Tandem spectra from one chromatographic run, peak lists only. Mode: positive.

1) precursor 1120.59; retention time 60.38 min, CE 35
**VS, > 60 %** 890.099	927.802	1038.086
**S, 25–60 %** 990.104	990.723	1102.350
**M, 5–25 %** 906.056	988.425	1090.769

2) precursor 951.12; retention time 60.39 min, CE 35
**VS, > 60 %** 760.325	889.002	933.557
**S, 25–60 %** 757.202	864.528
**M, 5–25 %** 580.975	713.002	759.552	911.411	922.397

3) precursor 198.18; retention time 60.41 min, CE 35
**VS, > 60 %** 82.970	97.021
**S, 25–60 %** 78.879	99.960	107.053	109.012	114.058	121.086	180.037
**M, 5–25 %** 111.012

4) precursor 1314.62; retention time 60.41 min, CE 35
**VS, > 60 %** 1296.019
**S, 25–60 %** 1151.646	1294.709
**M, 5–25 %** 781.683	961.549	1095.674
**W, ≤ 5 %** 1002.332

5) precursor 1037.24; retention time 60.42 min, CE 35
**VS, > 60 %** 1018.531
**S, 25–60 %** 638.367	967.068	1019.744
**M, 5–25 %** 516.892

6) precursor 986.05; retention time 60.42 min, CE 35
**VS, > 60 %** 937.838	966.146
**S, 25–60 %** 633.640	682.536	826.059	955.885	959.415	960.940
**M, 5–25 %** 421.517	968.279

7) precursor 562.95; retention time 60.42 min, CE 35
**VS, > 60 %** 475.482	544.446	545.310
**S, 25–60 %** 403.329	427.989	472.464	477.249	504.919
**M, 5–25 %** 279.242	347.098

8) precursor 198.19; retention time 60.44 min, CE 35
**VS, > 60 %** 82.898	97.026	180.085
**S, 25–60 %** 80.971	85.997	92.990	106.987	113.991	120.993	128.068

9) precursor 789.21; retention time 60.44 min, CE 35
**VS, > 60 %** 586.885	771.285
**S, 25–60 %** 438.364	752.617	770.379	772.383
**M, 5–25 %** 545.042	579.259	744.725

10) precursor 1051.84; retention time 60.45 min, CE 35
**VS, > 60 %** 1022.578	1032.844	1033.947
**S, 25–60 %** 802.581	1023.253
**M, 5–25 %** 871.381	922.422

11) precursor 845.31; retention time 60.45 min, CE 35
**VS, > 60 %** 826.513
**S, 25–60 %** 817.092
**M, 5–25 %** 432.804	712.484	724.823	783.413	809.568	827.496	838.537
**W, ≤ 5 %** 799.663

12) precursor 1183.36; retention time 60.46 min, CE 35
**VS, > 60 %** 1015.406
**S, 25–60 %** 618.512	677.091	1156.726
**M, 5–25 %** 626.713	712.208	764.210	1006.848	1139.867	1151.916

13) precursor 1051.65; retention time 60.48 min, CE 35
**VS, > 60 %** 515.382	636.106	704.148	1033.527
**S, 25–60 %** 781.678	1012.424

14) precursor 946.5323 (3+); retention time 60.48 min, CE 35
**VS, > 60 %** 1916.960	1949.484	1972.684	1987.013
**S, 25–60 %** 1927.271	1986.194	1989.483	1991.759	1993.231	1997.496

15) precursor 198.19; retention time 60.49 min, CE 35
**VS, > 60 %** 82.959	97.015	180.155
**S, 25–60 %** 93.038	95.094	107.020	121.049	128.001	156.116	181.221

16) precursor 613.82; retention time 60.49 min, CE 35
**VS, > 60 %** 442.405	445.086	449.226	536.260
**S, 25–60 %** 413.666	434.470	546.440	559.454	595.129	596.413

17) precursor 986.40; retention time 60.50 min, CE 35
**VS, > 60 %** 969.240
**S, 25–60 %** 633.615	946.138
**M, 5–25 %** 439.281	604.810	781.999	786.598	856.117	880.398	967.726

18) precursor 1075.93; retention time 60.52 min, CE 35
**VS, > 60 %** 897.327	1053.671
**S, 25–60 %** 863.044
**M, 5–25 %** 397.450	666.876	1054.486	1067.619

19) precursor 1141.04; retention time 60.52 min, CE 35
**VS, > 60 %** 998.182	1070.260
**S, 25–60 %** 646.523	1105.723
**M, 5–25 %** 827.328	879.060	942.403	1122.400

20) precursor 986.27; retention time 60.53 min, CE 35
**VS, > 60 %** 965.385	971.189
**S, 25–60 %** 725.116	849.252	942.643	959.038	966.190
**M, 5–25 %** 865.064	941.753	969.798

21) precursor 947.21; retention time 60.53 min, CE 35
**VS, > 60 %** 907.636
**M, 5–25 %** 730.823	743.641	844.250	852.496	873.040	882.828	899.722	914.450	932.891

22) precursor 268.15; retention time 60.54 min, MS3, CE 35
**VS, > 60 %** 212.148
**M, 5–25 %** 252.164

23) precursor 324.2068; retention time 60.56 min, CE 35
**VS, > 60 %** 268.240
**W, ≤ 5 %** 212.043

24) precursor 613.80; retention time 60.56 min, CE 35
**VS, > 60 %** 349.221	553.349	577.248
**S, 25–60 %** 395.190	516.287	585.799	586.452

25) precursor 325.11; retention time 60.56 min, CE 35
**VS, > 60 %** 268.149	269.228
**M, 5–25 %** 288.919	307.235
**W, ≤ 5 %** 247.072	258.872

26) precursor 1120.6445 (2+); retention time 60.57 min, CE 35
**VS, > 60 %** 1967.192	1976.238
**S, 25–60 %** 1238.128	1867.588	1887.680	1896.553	1912.516	1954.385	1977.352	1998.816

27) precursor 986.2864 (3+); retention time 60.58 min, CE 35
**VS, > 60 %** 1967.607	1982.561	1999.545
**S, 25–60 %** 1016.541	1929.797	1948.585	1958.266	1961.640	1968.814	1974.719

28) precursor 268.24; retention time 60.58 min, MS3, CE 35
**VS, > 60 %** 212.132
**M, 5–25 %** 252.066

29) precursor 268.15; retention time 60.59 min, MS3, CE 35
**VS, > 60 %** 212.049
**M, 5–25 %** 252.155

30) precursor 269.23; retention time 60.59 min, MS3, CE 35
**VS, > 60 %** 213.072
**M, 5–25 %** 212.055	253.115

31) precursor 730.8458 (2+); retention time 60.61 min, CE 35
**VS, > 60 %** 672.461	712.261	1065.175
**S, 25–60 %** 550.138	665.115	680.732	724.893	901.179	1152.691
**M, 5–25 %** 703.553

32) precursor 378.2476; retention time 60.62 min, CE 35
**VS, > 60 %** 289.302	342.986	360.012
**S, 25–60 %** 147.092	177.045	178.992	193.201	323.969	360.663	361.269

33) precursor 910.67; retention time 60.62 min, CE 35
**VS, > 60 %** 823.600
**S, 25–60 %** 526.700	866.754

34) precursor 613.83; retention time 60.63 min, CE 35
**VS, > 60 %** 557.192	595.371	596.328	597.214
**S, 25–60 %** 355.086	524.524	535.140	540.770	566.979	569.392

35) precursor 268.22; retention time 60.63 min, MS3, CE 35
**VS, > 60 %** 212.055
**M, 5–25 %** 252.264

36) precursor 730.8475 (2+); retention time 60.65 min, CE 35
**VS, > 60 %** 712.652	725.642	1265.891	1279.700
**S, 25–60 %** 505.019	526.020	541.182	569.214	584.428	1020.871

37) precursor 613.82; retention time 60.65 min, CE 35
**VS, > 60 %** 255.061	337.379	595.356
**S, 25–60 %** 321.071	495.404	600.559	604.725

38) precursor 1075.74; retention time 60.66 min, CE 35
**VS, > 60 %** 996.441	1063.675
**S, 25–60 %** 748.350	831.704	849.828	978.703	1023.002
**M, 5–25 %** 896.789	990.795	1011.216

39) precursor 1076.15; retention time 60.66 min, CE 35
**VS, > 60 %** 682.497	899.801	908.051	949.745
**S, 25–60 %** 754.554	897.226	1048.875	1050.195
**M, 5–25 %** 535.589	797.581

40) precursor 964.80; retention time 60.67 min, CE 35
**VS, > 60 %** 955.711
**M, 5–25 %** 442.079	609.506	625.287	731.688	792.494	837.111	865.851	919.201	938.708

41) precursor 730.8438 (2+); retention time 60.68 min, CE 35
**VS, > 60 %** 574.369	667.329
**S, 25–60 %** 538.082	607.809	633.962	695.014	696.938	726.855
**M, 5–25 %** 505.666	533.054

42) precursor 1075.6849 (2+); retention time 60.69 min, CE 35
**VS, > 60 %** 1977.747
**S, 25–60 %** 1941.138	1954.754	1978.722	1984.849
**M, 5–25 %** 1902.521	1927.360	1962.067	1982.575	1987.331

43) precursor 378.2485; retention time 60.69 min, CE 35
**VS, > 60 %** 360.285	361.207
**S, 25–60 %** 288.725
**M, 5–25 %** 112.909	169.060	179.113	193.103	311.197	328.073	343.137

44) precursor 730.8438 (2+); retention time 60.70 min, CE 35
**VS, > 60 %** 482.882	574.636	713.351	722.165	1231.730
**S, 25–60 %** 616.548	635.077	673.053	687.255	702.657

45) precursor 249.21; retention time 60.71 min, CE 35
**VS, > 60 %** 172.977
**M, 5–25 %** 100.877	116.971	174.951	231.012
**W, ≤ 5 %** 179.224	201.150	205.048

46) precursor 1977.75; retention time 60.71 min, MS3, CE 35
**VS, > 60 %** 1955.156
**M, 5–25 %** 1949.524	1958.734	1960.696	1965.758	1967.527	1974.729
**W, ≤ 5 %** 1925.007	1927.030	1973.496

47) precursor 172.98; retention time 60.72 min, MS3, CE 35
**VS, > 60 %** 116.675
**S, 25–60 %** 59.007	113.572

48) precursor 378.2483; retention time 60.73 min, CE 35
**VS, > 60 %** 360.353	361.094
**S, 25–60 %** 263.018	343.310
**M, 5–25 %** 135.035	144.852	151.056	265.063	289.235	329.221

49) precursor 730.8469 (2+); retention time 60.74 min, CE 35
**VS, > 60 %** 703.326
**S, 25–60 %** 570.219	572.182	620.572	622.957	634.921	703.974	704.596	711.489
**M, 5–25 %** 602.251

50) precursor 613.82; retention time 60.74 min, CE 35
**VS, > 60 %** 309.268	483.476	570.695	578.633	595.839
**S, 25–60 %** 564.881	595.011
**M, 5–25 %** 267.270	469.300	577.620

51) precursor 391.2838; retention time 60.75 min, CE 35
**VS, > 60 %** 149.077	166.977	279.897	374.417
**S, 25–60 %** 150.137	279.020
**M, 5–25 %** 206.044	260.809	343.200	351.337

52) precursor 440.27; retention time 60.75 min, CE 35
**VS, > 60 %** 422.277
**S, 25–60 %** 163.104	174.962	195.070	237.156	256.940	278.733	355.332	368.356	387.079

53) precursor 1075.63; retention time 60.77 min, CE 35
**VS, > 60 %** 469.715	576.997	849.312
**S, 25–60 %** 358.338

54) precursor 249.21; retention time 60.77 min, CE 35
**VS, > 60 %** 172.962
**M, 5–25 %** 116.909	175.112	221.148	231.183
**W, ≤ 5 %** 132.856	190.828	193.203	206.841	213.185

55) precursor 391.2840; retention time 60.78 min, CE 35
**VS, > 60 %** 148.951	149.854
**S, 25–60 %** 167.883	185.090	325.242	343.278	374.250
**M, 5–25 %** 123.097	195.210	280.263

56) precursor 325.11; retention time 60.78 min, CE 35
**VS, > 60 %** 268.168	269.179
**M, 5–25 %** 307.209
**W, ≤ 5 %** 212.029	288.956

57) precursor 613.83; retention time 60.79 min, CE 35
**VS, > 60 %** 320.929
**S, 25–60 %** 394.133	428.388	565.059
**M, 5–25 %** 413.358	472.950	499.513	599.529

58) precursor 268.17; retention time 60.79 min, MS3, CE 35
**VS, > 60 %** 212.083
**M, 5–25 %** 184.139	251.987

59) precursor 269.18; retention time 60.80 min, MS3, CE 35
**VS, > 60 %** 213.160
**S, 25–60 %** 212.077
**M, 5–25 %** 253.183
**W, ≤ 5 %** 197.260

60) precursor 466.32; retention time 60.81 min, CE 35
**VS, > 60 %** 430.354	448.154
**M, 5–25 %** 412.293
**W, ≤ 5 %** 355.280	373.419

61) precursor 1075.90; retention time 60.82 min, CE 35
**VS, > 60 %** 966.416
**S, 25–60 %** 548.178	754.454	900.519	979.198
**M, 5–25 %** 742.680	825.715	898.961	1015.032	1062.789

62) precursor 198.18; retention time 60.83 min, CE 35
**VS, > 60 %** 82.956	96.999	106.968	120.959
**S, 25–60 %** 93.001	95.013	100.068	110.889	128.115	180.143

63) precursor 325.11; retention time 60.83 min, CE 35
**VS, > 60 %** 268.128	269.209
**M, 5–25 %** 288.987	307.186
**W, ≤ 5 %** 213.058	309.147

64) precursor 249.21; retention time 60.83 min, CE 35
**VS, > 60 %** 172.965
**S, 25–60 %** 114.911	231.133
**M, 5–25 %** 175.040	191.208
**W, ≤ 5 %** 149.111	159.155	188.912	193.109	205.050

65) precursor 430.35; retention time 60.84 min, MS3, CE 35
**VS, > 60 %** 412.422
**M, 5–25 %** 337.144
**W, ≤ 5 %** 370.420

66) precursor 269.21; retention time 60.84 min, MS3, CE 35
**VS, > 60 %** 213.145
**S, 25–60 %** 212.019
**W, ≤ 5 %** 198.265

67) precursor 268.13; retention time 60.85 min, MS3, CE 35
**VS, > 60 %** 212.031
**M, 5–25 %** 252.072

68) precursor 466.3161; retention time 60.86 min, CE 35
**VS, > 60 %** 430.371	448.181
**M, 5–25 %** 412.373
**W, ≤ 5 %** 355.385	373.304

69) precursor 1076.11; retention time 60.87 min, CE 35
**VS, > 60 %** 1035.379	1054.527
**S, 25–60 %** 863.932	1024.591	1053.249
**M, 5–25 %** 567.158	678.599	1006.624	1039.117	1041.374

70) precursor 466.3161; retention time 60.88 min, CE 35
**VS, > 60 %** 431.344	449.238
**M, 5–25 %** 356.440	413.424
**W, ≤ 5 %** 272.008	457.861

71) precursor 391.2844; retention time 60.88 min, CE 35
**VS, > 60 %** 148.955	279.962
**S, 25–60 %** 150.073	239.139	261.785	374.153	375.218	382.655
**M, 5–25 %** 167.125	250.259

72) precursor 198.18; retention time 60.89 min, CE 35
**VS, > 60 %** 83.085	96.878	120.866	128.170	163.043
**S, 25–60 %** 68.924	92.996	107.103	111.042	179.983

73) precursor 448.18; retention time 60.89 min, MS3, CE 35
**VS, > 60 %** 430.342
**S, 25–60 %** 412.347
**M, 5–25 %** 373.189
**W, ≤ 5 %** 337.241	355.309

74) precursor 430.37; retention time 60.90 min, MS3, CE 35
**VS, > 60 %** 412.305
**M, 5–25 %** 337.300

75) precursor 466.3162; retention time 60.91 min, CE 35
**VS, > 60 %** 430.284	448.238
**S, 25–60 %** 412.291
**M, 5–25 %** 355.364	373.364

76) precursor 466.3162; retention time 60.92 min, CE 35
**VS, > 60 %** 431.385	449.242
**M, 5–25 %** 413.338
**W, ≤ 5 %** 373.349	374.356

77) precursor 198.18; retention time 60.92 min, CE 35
**VS, > 60 %** 82.947	97.004
**S, 25–60 %** 80.885	93.009	95.040	107.047	110.937	120.982	128.138	180.233

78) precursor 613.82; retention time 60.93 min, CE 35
**VS, > 60 %** 596.052
**S, 25–60 %** 339.120	420.023	441.407	462.203	495.367	513.516	552.600	569.086
**M, 5–25 %** 425.317

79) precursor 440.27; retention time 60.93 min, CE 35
**VS, > 60 %** 422.254
**S, 25–60 %** 132.979	147.071	307.195	314.301	340.159	390.948	399.322	421.290
**M, 5–25 %** 174.189

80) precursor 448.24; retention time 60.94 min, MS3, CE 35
**VS, > 60 %** 430.274
**S, 25–60 %** 412.293
**M, 5–25 %** 373.270

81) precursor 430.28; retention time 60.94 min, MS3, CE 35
**VS, > 60 %** 412.361
**M, 5–25 %** 337.314
**W, ≤ 5 %** 319.244

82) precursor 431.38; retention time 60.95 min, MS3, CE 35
**VS, > 60 %** 413.252
**M, 5–25 %** 338.261
**W, ≤ 5 %** 371.075

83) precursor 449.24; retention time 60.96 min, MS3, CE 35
**VS, > 60 %** 431.380
**S, 25–60 %** 413.360
**M, 5–25 %** 356.365
**W, ≤ 5 %** 338.303	373.335	430.777

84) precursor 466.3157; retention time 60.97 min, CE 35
**VS, > 60 %** 431.304	449.263
**M, 5–25 %** 413.316
**W, ≤ 5 %** 374.223	407.484

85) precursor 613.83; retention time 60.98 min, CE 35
**VS, > 60 %** 299.258	309.238	484.295	501.847	554.456	580.287	584.832
**S, 25–60 %** 339.375	353.187	567.530

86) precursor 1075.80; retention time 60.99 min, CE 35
**VS, > 60 %** 1017.233	1054.622
**M, 5–25 %** 829.154	870.980	985.797	1037.171	1038.201	1039.111	1042.130	1048.423

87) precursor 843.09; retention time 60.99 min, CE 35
**VS, > 60 %** 242.952	781.554	806.208
**S, 25–60 %** 522.525	553.015	626.104

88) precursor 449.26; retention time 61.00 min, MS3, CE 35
**VS, > 60 %** 431.341
**S, 25–60 %** 413.414
**M, 5–25 %** 391.073
**W, ≤ 5 %** 337.191	348.503	356.254	383.180	387.323

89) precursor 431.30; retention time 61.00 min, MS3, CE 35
**VS, > 60 %** 413.429
**M, 5–25 %** 337.125	338.300
**W, ≤ 5 %** 395.262

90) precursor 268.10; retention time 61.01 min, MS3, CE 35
**VS, > 60 %** 212.142
**M, 5–25 %** 252.225

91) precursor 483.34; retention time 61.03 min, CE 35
**VS, > 60 %** 466.260
**M, 5–25 %** 294.877	380.735	408.978
**W, ≤ 5 %** 261.006	285.080	434.313	441.759	447.135	464.717

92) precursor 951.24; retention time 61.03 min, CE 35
**VS, > 60 %** 741.540	862.008	871.027	935.481
**S, 25–60 %** 661.385	860.984	867.018	868.565	889.632	915.361

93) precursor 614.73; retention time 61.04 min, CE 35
**VS, > 60 %** 337.126	480.452	525.171	551.735	597.830
**S, 25–60 %** 324.205	478.413	537.328
**M, 5–25 %** 413.211

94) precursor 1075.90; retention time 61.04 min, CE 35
**VS, > 60 %** 1037.537
**S, 25–60 %** 825.969	998.236
**M, 5–25 %** 549.184	610.053	899.008

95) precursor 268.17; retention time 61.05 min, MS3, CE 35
**VS, > 60 %** 212.038
**M, 5–25 %** 252.281

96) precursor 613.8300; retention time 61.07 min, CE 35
**VS, > 60 %** 560.313
**S, 25–60 %** 559.038	595.158	596.419
**M, 5–25 %** 577.846

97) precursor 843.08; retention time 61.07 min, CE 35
**VS, > 60 %** 815.084
**S, 25–60 %** 453.715	795.528	806.710	825.957
**M, 5–25 %** 788.733

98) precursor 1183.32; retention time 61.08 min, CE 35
**VS, > 60 %** 897.110	1144.365
**S, 25–60 %** 356.941	481.296	761.651	898.456

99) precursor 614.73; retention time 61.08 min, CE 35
**VS, > 60 %** 532.953	597.101
**S, 25–60 %** 365.075	390.771	460.885	486.969	499.942	517.628	561.151	596.112

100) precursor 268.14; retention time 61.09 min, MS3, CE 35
**VS, > 60 %** 212.036
**M, 5–25 %** 252.109

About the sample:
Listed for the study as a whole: food metagenome, blank sample
Mass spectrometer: LTQ-FT (Thermo Fisher Scientific)
Sample: organism: food metagenome; food: Liquid milk
Dataset: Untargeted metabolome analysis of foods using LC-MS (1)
